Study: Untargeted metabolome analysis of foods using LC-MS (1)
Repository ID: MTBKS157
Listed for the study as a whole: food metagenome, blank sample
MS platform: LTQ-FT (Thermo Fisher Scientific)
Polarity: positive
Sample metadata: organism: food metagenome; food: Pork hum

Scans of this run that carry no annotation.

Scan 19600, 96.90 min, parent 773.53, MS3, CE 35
| M/Z | relative abundance (%) |
| :--- | :--- |
| 311.97 | 9 |
| 352.43 | 13 |
| 361.00 | 21 |
| 608.93 | 29 |
| 631.79 | 100 |
| 632.69 | 62 |
| 655.49 | 50 |

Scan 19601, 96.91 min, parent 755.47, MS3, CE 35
| M/Z | relative abundance (%) |
| :--- | :--- |
| 369.99 | 18 |
| 492.81 | 3 |
| 596.41 | 6 |
| 613.45 | 13 |
| 614.63 | 100 |
| 657.97 | 2 |
| 696.68 | 5 |
| 737.60 | 24 |
| 746.74 | 2 |

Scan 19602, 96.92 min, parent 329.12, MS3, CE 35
| M/Z | relative abundance (%) |
| :--- | :--- |
| 95.93 | 3 |
| 156.79 | 2 |
| 212.67 | 19 |
| 213.33 | 5 |
| 216.99 | 25 |
| 259.04 | 6 |
| 268.95 | 31 |
| 272.90 | 100 |
| 301.18 | 5 |
| 326.66 | 9 |

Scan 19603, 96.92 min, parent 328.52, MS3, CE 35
| M/Z | relative abundance (%) |
| :--- | :--- |
| 216.50 | 100 |

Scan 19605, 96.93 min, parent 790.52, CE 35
| M/Z | relative abundance (%) |
| :--- | :--- |
| 310.54 | 2 |
| 369.05 | 1 |
| 491.45 | 7 |
| 531.49 | 9 |
| 595.47 | 2 |
| 613.64 | 14 |
| 614.39 | 9 |
| 631.57 | 18 |
| 632.33 | 20 |
| 632.97 | 1 |
| 654.55 | 46 |
| 659.34 | 2 |
| 672.35 | 26 |
| 731.68 | 1 |
| 736.49 | 8 |
| 754.47 | 76 |
| 772.41 | 100 |
| 773.76 | 1 |

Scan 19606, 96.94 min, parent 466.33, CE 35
| M/Z | relative abundance (%) |
| :--- | :--- |
| 172.99 | 3 |
| 294.25 | 1 |
| 408.50 | 2 |
| 423.18 | 7 |
| 424.24 | 22 |
| 448.53 | 14 |
| 449.37 | 100 |

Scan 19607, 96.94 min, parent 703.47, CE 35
| M/Z | relative abundance (%) |
| :--- | :--- |
| 317.27 | 34 |
| 335.13 | 11 |
| 336.22 | 9 |
| 351.30 | 10 |
| 353.38 | 100 |
| 354.20 | 9 |
| 373.32 | 20 |
| 391.27 | 10 |
| 407.23 | 11 |
| 409.27 | 62 |
| 545.60 | 41 |
| 546.42 | 11 |
| 603.56 | 43 |
| 604.64 | 14 |
| 617.67 | 22 |
| 670.31 | 8 |
| 685.62 | 9 |
| 686.53 | 10 |

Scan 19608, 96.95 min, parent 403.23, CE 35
| M/Z | relative abundance (%) |
| :--- | :--- |
| 212.97 | 2 |
| 268.95 | 7 |
| 272.91 | 13 |
| 311.39 | 2 |
| 328.89 | 100 |
| 360.92 | 14 |
| 385.25 | 1 |

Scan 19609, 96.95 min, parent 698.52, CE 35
| M/Z | relative abundance (%) |
| :--- | :--- |
| 228.88 | 40 |
| 268.15 | 52 |
| 304.35 | 50 |
| 355.80 | 33 |
| 373.46 | 53 |
| 509.41 | 19 |
| 557.56 | 50 |
| 575.37 | 34 |
| 580.69 | 27 |
| 609.56 | 40 |
| 645.41 | 52 |
| 649.23 | 33 |
| 662.63 | 87 |
| 666.47 | 100 |
| 679.29 | 21 |
| 680.39 | 55 |
| 681.36 | 28 |
| 681.99 | 20 |

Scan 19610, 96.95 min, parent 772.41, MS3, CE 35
| M/Z | relative abundance (%) |
| :--- | :--- |
| 306.71 | 8 |
| 316.45 | 5 |
| 337.32 | 6 |
| 351.49 | 3 |
| 474.65 | 4 |
| 491.30 | 2 |
| 613.38 | 12 |
| 630.30 | 2 |
| 631.57 | 100 |
| 654.81 | 2 |
| 736.73 | 2 |
| 754.49 | 49 |

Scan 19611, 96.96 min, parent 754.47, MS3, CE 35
| M/Z | relative abundance (%) |
| :--- | :--- |
| 315.28 | 6 |
| 492.68 | 8 |
| 613.30 | 100 |
| 613.93 | 2 |
| 640.36 | 15 |
| 736.74 | 54 |

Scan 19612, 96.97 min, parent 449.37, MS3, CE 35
| M/Z | relative abundance (%) |
| :--- | :--- |
| 138.69 | 14 |
| 139.92 | 28 |
| 147.72 | 62 |
| 154.99 | 60 |
| 176.62 | 47 |
| 251.99 | 100 |
| 266.25 | 49 |
| 294.46 | 18 |
| 295.47 | 12 |
| 308.37 | 36 |
| 336.11 | 17 |
| 405.26 | 16 |
